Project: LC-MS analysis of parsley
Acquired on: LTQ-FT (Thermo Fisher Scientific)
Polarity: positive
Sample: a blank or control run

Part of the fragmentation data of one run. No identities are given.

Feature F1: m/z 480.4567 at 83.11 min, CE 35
       m/z  Abundance
=====================
   165.104         24
   193.959         21
   249.123         27
   255.012         22
   270.177         31
   284.171         16
   307.257         23
   310.388         16
   332.285         18
   337.307         15
   349.051         26
   351.414         28
   368.342         44
   374.347         16
   376.695         14
   379.270         14
   393.371         21
   403.232         29
   404.226         21
   417.101         16
   420.307         40
   421.172         45
   422.254         32
   423.378         69
   427.022         16
   431.459         34
   433.386         16
   434.305         41
   436.215         16
   439.321         32
   444.677         49
   449.282         33
   452.036         21
   462.232         62
   463.175        100
   470.923         19

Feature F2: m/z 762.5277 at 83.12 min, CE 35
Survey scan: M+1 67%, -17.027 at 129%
       m/z  Abundance
=====================
   238.081         45
   238.999         58
   296.070         20
   338.045         35
   342.253         40
   368.944         51
   379.142         52
   415.105         25
   418.382         49
   419.416         38
   457.279         56
   458.328         89
   460.517         50
   477.321         20
   481.506         54
   490.544         41
   494.378         43
   504.728         34
   520.502         51
   538.954         76
   572.774         30
   590.737         27
   612.743         27
   633.663         68
   646.457         75
   685.118         29
   716.238        100
   718.087         36
   727.412         31
   744.123         35
   744.739         30

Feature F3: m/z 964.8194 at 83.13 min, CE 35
       m/z  Abundance
=====================
   339.287         45
   443.131         71
   576.026         37
   587.071         84
   674.429         40
   777.624         52
   806.236         28
   848.221         41
   864.654        100
   872.172         37
   890.315         65
   909.519         97

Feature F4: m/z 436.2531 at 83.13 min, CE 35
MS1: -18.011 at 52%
       m/z  Abundance
=====================
   146.955         10
   148.923          6
   149.886          7
   156.827          9
   167.109         10
   184.927         12
   195.023         11
   210.153         18
   219.053         10
   223.079         18
   230.196          9
   242.113         10
   254.145         10
   294.277          7
   297.972         12
   308.065         11
   315.253         11
   322.285         17
   323.364         12
   337.941         11
   340.059         11
   348.426          7
   349.328         10
   373.393          9
   376.264         16
   378.385         18
   390.192         24
   392.378         10
   393.036          7
   395.220         30
   398.277         17
   400.139         22
   401.414         17
   414.924         12
   417.144         10
   418.496        100

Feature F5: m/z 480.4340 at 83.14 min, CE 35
       m/z  Abundance
=====================
   156.849          8
   195.088          8
   212.169          8
   225.890         10
   255.026         11
   265.114         11
   277.072         22
   292.184         20
   309.279         19
   329.379         19
   334.345         24
   337.370         12
   356.834         14
   359.361         15
   365.234         10
   375.102          7
   380.135         15
   383.367          7
   384.030         11
   391.102         14
   393.434         20
   394.695          9
   397.456         13
   402.466          9
   403.486          7
   413.142         11
   419.177         14
   420.413         11
   421.238         31
   434.496         62
   435.283         25
   438.846         55
   444.074         14
   448.842         36
   462.297        100
   463.238         23

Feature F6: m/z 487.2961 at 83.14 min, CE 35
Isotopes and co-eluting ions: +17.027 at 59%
       m/z  Abundance
=====================
   375.217         35
   431.203        100
   441.321          3
   469.213          4

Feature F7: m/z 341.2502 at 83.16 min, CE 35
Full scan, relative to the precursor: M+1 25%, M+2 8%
       m/z  Abundance
=====================
   121.056          3
   135.083          3
   305.215          3
   323.220        100

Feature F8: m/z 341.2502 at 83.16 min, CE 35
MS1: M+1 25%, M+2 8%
       m/z  Abundance
=====================
   307.287          9
   325.238        100

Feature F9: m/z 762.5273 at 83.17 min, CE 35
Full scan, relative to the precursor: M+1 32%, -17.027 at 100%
       m/z  Abundance
=====================
   249.189         53
   283.086        100
   309.116         30
   311.321         22
   330.350         38
   340.909         34
   345.413         26
   355.299         54
   359.305         31
   373.390         19
   383.434         23
   386.072         19
   393.314         25
   421.070         27
   434.137         25
   457.278         47
   464.132         54
   475.314         30
   516.481         23
   530.410         59
   531.651         55
   536.221         38
   551.492         47
   566.555         23
   576.608         40
   591.327         40
   600.109         31
   615.049         88
   632.580         32
   658.447         18
   668.105         31
   685.670         18
   704.661         24
   718.096         45
   727.163         76
   757.179         47

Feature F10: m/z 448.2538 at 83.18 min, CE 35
       m/z  Abundance
=====================
   164.924          4
   170.793          9
   200.249          6
   237.139         13
   243.879          5
   282.046          8
   291.074          8
   293.115          6
   294.930         11
   298.099         10
   307.110          4
   312.708         18
   314.844          8
   317.081          4
   332.008          6
   336.233          9
   351.430          4
   354.308          5
   360.392          6
   374.071         11
   376.113          4
   380.046          9
   384.197          4
   385.273         10
   390.261         16
   392.234         15
   392.861          7
   399.181         14
   401.965         10
   412.373         56
   413.230         14
   417.444          8
   419.375         13
   430.292        100
   431.193          9
   432.025         18

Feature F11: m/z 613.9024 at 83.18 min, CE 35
       m/z  Abundance
=====================
   212.191         14
   232.932         16
   251.189         22
   264.881         26
   289.279         11
   293.196         12
   307.331         43
   308.813         10
   349.138         33
   353.283         19
   367.322         20
   368.344         27
   371.276         11
   381.754         15
   383.412         17
   385.322         25
   395.454         16
   419.355         42
   423.049         32
   425.251         29
   427.111         19
   435.408         15
   437.154         12
   449.536         12
   453.372         16
   466.733         12
   468.168         27
   481.002         13
   483.436         17
   517.915         10
   534.749         19
   539.459         19
   553.431         14
   595.159        100
   596.390         31
   597.406         35

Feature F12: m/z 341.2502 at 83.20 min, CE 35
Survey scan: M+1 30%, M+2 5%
       m/z  Abundance
=====================
   121.053          3
   135.072          4
   247.282          5
   305.253          4
   323.244        100

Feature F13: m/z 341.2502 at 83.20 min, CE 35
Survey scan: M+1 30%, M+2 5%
       m/z  Abundance
=====================
   307.133         10
   325.239        100

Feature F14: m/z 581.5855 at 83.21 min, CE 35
       m/z  Abundance
=====================
   193.097         16
   219.158         28
   249.097         15
   279.213         27
   291.242         57
   293.183         42
   307.159         19
   333.102         21
   335.252         15
   349.406         24
   375.224         17
   381.367         18
   385.425         20
   391.254         35
   392.237         40
   395.108         29
   409.324         21
   413.082         16
   419.214         24
   437.314         16
   455.482         27
   485.262         24
   493.135         67
   504.506         14
   507.301         41
   509.143         21
   517.303         23
   519.606         42
   521.095         60
   522.846         38
   527.562         26
   531.858         25
   540.099         48
   545.356         30
   563.391        100
   564.905         22

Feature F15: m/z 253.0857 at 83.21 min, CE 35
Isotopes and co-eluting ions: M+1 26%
       m/z  Abundance
=====================
    94.886          4
    96.948          4
   122.975          6
   128.983          9
   132.838          4
   140.832          3
   143.045          4
   151.042        100
   177.178          6
   179.085          3
   195.139         10
   197.081          6
   207.025          9
   208.157          7
   209.266          5
   211.242          9
   217.200          6
   225.268         15
   234.175          6
   235.106         43
   238.119          7

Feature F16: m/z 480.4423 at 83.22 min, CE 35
       m/z  Abundance
=====================
   168.919          5
   176.129          4
   219.076          6
   221.819          4
   227.202          6
   256.172          4
   268.277          7
   275.228          6
   304.265          5
   306.145          6
   317.339          5
   324.334          7
   336.109          5
   343.326          4
   344.897          5
   347.760          4
   350.010          4
   358.393          5
   362.306          8
   363.313          8
   364.716          8
   377.147          8
   385.833          4
   389.374         14
   393.165          5
   412.789          7
   417.158         11
   420.085         34
   421.206          5
   429.315          5
   434.200          4
   437.349         10
   440.372          9
   444.877          9
   462.298        100
   463.225         57

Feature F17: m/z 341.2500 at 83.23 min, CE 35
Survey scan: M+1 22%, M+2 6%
       m/z  Abundance
=====================
   121.084          3
   134.933          4
   247.252          6
   305.368          4
   323.191        100

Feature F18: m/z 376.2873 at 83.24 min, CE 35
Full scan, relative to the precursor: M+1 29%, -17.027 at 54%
       m/z  Abundance
=====================
   122.966          8
   150.066          6
   154.970          8
   168.918          3
   177.120         12
   179.056          8
   186.157          4
   210.873          5
   244.168          6
   252.027          4
   255.203         10
   264.260          8
   278.082          5
   283.937          6
   285.016          6
   305.358          6
   314.956          5
   319.171         15
   320.244         26
   332.365          8
   335.120         15
   341.253         34
   345.427          8
   357.086          4
   358.353        100
   359.314         11
   373.428          5

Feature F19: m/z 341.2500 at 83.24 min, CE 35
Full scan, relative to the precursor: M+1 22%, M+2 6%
       m/z  Abundance
=====================
   307.179          6
   325.200        100

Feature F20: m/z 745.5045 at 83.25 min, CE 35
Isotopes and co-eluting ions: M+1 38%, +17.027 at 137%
       m/z  Abundance
=====================
   232.731         34
   235.209         30
   273.008         18
   287.081         18
   309.278         14
   337.197         16
   367.142         20
   403.341         13
   439.162         21
   457.493         47
   472.273         20
   479.747         46
   489.392         27
   504.309         22
   505.381         24
   517.589         15
   532.446         25
   559.271         25
   562.799         28
   573.375         38
   595.012         19
   615.446         17
   631.305         18
   643.252         16
   657.419         29
   669.292         16
   671.389         55
   673.990         18
   685.493         15
   687.945        100
   695.479         23
   699.120         39
   709.210         24
   717.723         48
   726.617         18
   727.257         64

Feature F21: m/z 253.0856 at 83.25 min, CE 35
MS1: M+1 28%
       m/z  Abundance
=====================
    97.059          4
   124.995          4
   129.038         10
   135.113          4
   136.891          4
   140.985          7
   151.009        100
   152.074          4
   168.928          5
   175.148          5
   193.082          6
   195.172          8
   197.159          6
   206.224          4
   208.977          3
   210.072          4
   211.093          4
   212.052          5
   217.080          8
   225.016         14
   234.113          6
   235.151         42
   238.068         11

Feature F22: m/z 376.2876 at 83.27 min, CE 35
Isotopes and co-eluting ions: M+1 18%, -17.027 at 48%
       m/z  Abundance
=====================
   111.072          9
   123.040         12
   125.138          4
   141.015          5
   169.042         25
   177.117          5
   187.082          7
   207.236          7
   209.112         39
   210.795         12
   222.119          5
   225.075          5
   259.127          5
   260.275         25
   263.138          9
   269.148         17
   278.114          8
   285.239         24
   297.034         15
   299.219          5
   312.897         12
   318.311          7
   320.174         66
   323.322         13
   327.011         38
   333.383         17
   334.241          9
   341.001        100
   348.403         18
   358.286         87
   359.119         64
   360.183          8

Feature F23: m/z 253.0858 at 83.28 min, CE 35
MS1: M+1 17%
       m/z  Abundance
=====================
    90.872          3
    98.039          3
   104.945          4
   129.105         22
   147.140          3
   149.116          5
   150.957        100
   152.037          5
   155.066          4
   166.095          4
   174.967          4
   177.160          8
   179.152          4
   189.196          5
   192.165          4
   195.157         10
   197.086          5
   207.021          8
   208.180          4
   210.146          4
   211.173         13
   225.281         31
   234.167         11
   235.200         43
   238.067         15

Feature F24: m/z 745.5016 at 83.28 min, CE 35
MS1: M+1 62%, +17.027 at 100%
       m/z  Abundance
=====================
   251.036          9
   283.307         19
   289.194         11
   293.274         19
   295.238         21
   367.448         16
   369.246          8
   403.873         13
   409.419         25
   411.471         12
   415.342          8
   417.112         23
   425.488         10
   445.438         13
   461.353         22
   463.495         12
   469.485         12
   483.340         11
   501.310         11
   501.965         13
   513.465          9
   533.078         19
   539.563         10
   573.468         43
   613.191         10
   614.507         20
   619.253         31
   657.649         11
   667.366         11
   671.329         30
   685.599         23
   689.334         12
   713.115         52
   727.292        100
   728.050         10
   729.187         12

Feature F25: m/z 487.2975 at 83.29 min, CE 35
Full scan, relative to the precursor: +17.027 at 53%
       m/z  Abundance
=====================
   375.239         40
   431.238        100
   445.547          3
   469.244         11

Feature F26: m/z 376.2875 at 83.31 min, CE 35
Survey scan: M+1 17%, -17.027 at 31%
       m/z  Abundance
=====================
   110.971         13
   121.152          8
   139.076          7
   149.110         10
   156.829          6
   163.127         10
   174.987          5
   197.076         13
   198.776         14
   212.863          7
   222.243         37
   227.228         10
   231.927          7
   233.207          6
   248.075          6
   255.092          8
   258.238          5
   264.149         17
   267.254          7
   278.294          7
   293.172          9
   305.121          9
   305.871          7
   308.957         29
   318.139         18
   319.376         22
   320.166         14
   332.155         20
   340.231         20
   341.219        100
   344.015          5
   344.893         26
   358.302         68
   359.282         42
   367.725         28
   370.371          5

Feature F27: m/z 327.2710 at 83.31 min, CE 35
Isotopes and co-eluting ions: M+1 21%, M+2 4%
       m/z  Abundance
=====================
   111.105          3
   137.006          5
   156.996          3
   159.030          3
   174.928          7
   176.816          3
   181.039          3
   183.124          4
   187.051          6
   195.079          3
   197.100          4
   229.123          4
   231.265          4
   249.117          4
   250.936         20
   252.969         36
   255.128         18
   269.128          5
   311.216        100

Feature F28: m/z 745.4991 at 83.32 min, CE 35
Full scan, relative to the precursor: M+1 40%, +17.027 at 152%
       m/z  Abundance
=====================
   251.269        100
   255.086         39
   263.190         28
   308.805         51
   310.944         69
   327.368         28
   377.185         42
   383.843         29
   391.423         22
   423.264         94
   437.345         46
   441.098         77
   443.505         43
   445.544         45
   447.950         25
   455.434         29
   485.459         64
   497.482         22
   517.227         65
   522.939         26
   527.368         61
   530.219         38
   571.484         42
   573.472         79
   608.388         69
   612.470         54
   613.128         25
   631.191         60
   641.368         41
   658.625         45
   659.991         41
   671.360         35
   685.298         61
   691.216         33
   697.507         58
   727.574         89

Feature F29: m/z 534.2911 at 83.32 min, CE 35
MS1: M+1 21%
       m/z  Abundance
=====================
   211.232          4
   257.105          4
   270.892          4
   276.894          4
   285.063         33
   298.096          5
   310.385          4
   313.227         77
   320.105          3
   322.209          4
   328.682          4
   330.263          4
   357.268        100
   367.202          4
   383.328          6
   404.697          5
   426.984          3
   432.196          5
   436.458          3
   450.713          4
   472.369          4
   474.118          8
   475.550          8
   476.349         12
   488.337         12
   490.075          5
   515.900         40
   516.926         85
   525.570          7

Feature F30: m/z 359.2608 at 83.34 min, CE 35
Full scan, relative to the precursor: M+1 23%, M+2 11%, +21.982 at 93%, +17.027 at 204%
       m/z  Abundance
=====================
   175.154          4
   247.094          4
   251.199         15
   265.087          9
   323.142          8
   328.012          6
   341.213        100
   342.127          8
   342.915          5

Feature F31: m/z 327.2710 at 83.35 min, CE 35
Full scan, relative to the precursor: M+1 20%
       m/z  Abundance
=====================
    98.908          3
   130.868          4
   133.010          4
   157.117          5
   174.899          9
   176.903          3
   181.082          5
   183.076          3
   197.102          6
   251.040         16
   252.939         36
   255.171         16
   269.229          4
   283.156          4
   297.261          4
   311.199        100
   312.269          4

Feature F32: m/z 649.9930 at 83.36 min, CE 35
       m/z  Abundance
=====================
   183.988         42
   237.041         38
   310.218         37
   327.033         34
   363.263         33
   378.277         51
   379.426         82
   399.027         45
   402.195         55
   403.238         76
   428.258         45
   433.400         41
   445.190         47
   459.397         38
   461.527         33
   475.794         38
   477.138         32
   491.325         44
   493.482         50
   517.333         44
   522.754         53
   545.596         33
   563.288         64
   566.207         74
   573.648         70
   589.403         97
   590.569         80
   591.508         90
   592.201        100
   593.316        100
   598.452         37
   603.942         62
   613.387         57
   614.262         40
   631.113         61
   632.068        100

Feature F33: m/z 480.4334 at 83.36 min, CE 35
       m/z  Abundance
=====================
   155.076          5
   168.867          4
   183.233          4
   198.135         13
   206.138          5
   235.100         10
   268.063          9
   274.239          9
   279.936          9
   282.260          4
   293.139          6
   298.275          6
   321.046          6
   325.097          4
   330.193          8
   344.135          6
   349.015          6
   363.194          8
   364.764         19
   394.483          8
   395.273         10
   398.661          4
   399.267          6
   401.237          8
   404.725         12
   406.305         20
   418.465         13
   422.245         18
   425.944         13
   434.674         28
   444.993         17
   449.652          5
   451.161          9
   451.888          5
   462.199        100
   463.139         25

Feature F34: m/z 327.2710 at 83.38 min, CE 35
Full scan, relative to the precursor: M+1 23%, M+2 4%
       m/z  Abundance
=====================
   137.013          5
   157.009          5
   174.857          3
   183.063          4
   187.187          4
   197.148          4
   215.037          3
   229.184          3
   241.160          3
   249.138          4
   251.017         23
   252.894         35
   255.126         14
   269.336          6
   283.247          6
   287.957          4
   293.122         10
   311.155        100
   312.187          6

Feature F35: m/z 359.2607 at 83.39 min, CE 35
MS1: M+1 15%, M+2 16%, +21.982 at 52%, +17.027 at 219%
       m/z  Abundance
=====================
   235.994          7
   251.260         27
   253.982          4
   265.279         17
   299.094          4
   301.260          4
   313.238         11
   341.359        100

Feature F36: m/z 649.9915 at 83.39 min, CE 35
       m/z  Abundance
=====================
   183.056         25
   194.849         25
   253.085         36
   271.247         32
   291.136         20
   329.108         22
   341.405         22
   343.296         21
   354.063         31
   363.387         20
   375.217         22
   390.083         32
   391.324         22
   408.341         23
   417.437         35
   421.392         48
   422.981         21
   427.358         17
   431.190         23
   461.388         44
   463.321         24
   475.429         17
   503.524         22
   506.198         22
   519.264         19
   521.141         25
   542.801         38
   587.560         20
   589.639         57
   590.493         23
   591.178         68
   592.908         29
   593.534         69
   603.839         33
   631.449        100
   632.568         59

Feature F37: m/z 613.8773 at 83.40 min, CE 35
       m/z  Abundance
=====================
   177.178         36
   236.986         35
   253.254         33
   266.926         40
   269.112         27
   309.336         61
   311.140         56
   325.293         86
   335.092         25
   345.171         26
   353.843         51
   382.126         64
   383.346         36
   427.400         24
   429.371         43
   452.372         25
   465.512         31
   483.335         59
   495.280         36
   509.094         62
   519.333         68
   521.763         41
   538.045         28
   540.919         32
   550.897         33
   553.305         92
   554.869         57
   555.702         25
   559.602         34
   567.350         41
   569.236         24
   583.458         24
   592.677         56
   595.176        100
   596.129         77
   596.740         48

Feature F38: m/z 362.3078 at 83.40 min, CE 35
       m/z  Abundance
=====================
   120.033          6
   130.946          7
   145.984          6
   151.040          8
   157.092          7
   160.947         16
   163.924          6
   165.036         13
   167.093          5
   185.220          7
   187.960          5
   191.006         16
   211.029         17
   235.192          7
   236.251          5
   254.723          8
   266.806          6
   268.886          6
   277.888         11
   279.315         26
   285.100          6
   285.943         24
   295.147         16
   298.032         26
   298.996         18
   305.154          6
   311.121          4
   313.177          8
   316.246         14
   320.388          7
   321.104          6
   327.287         19
   343.137          5
   344.195        100
   344.903         62
   353.355         20

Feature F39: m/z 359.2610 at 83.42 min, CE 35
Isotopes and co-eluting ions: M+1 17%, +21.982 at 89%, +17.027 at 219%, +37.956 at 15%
       m/z  Abundance
=====================
   187.180          5
   247.176          8
   251.277         20
   271.150          4
   323.250          7
   341.274        100

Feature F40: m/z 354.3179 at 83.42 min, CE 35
       m/z  Abundance
=====================
   295.204          8
   301.239          3
   313.288        100
   331.065         37
   336.279         92
   337.257          4
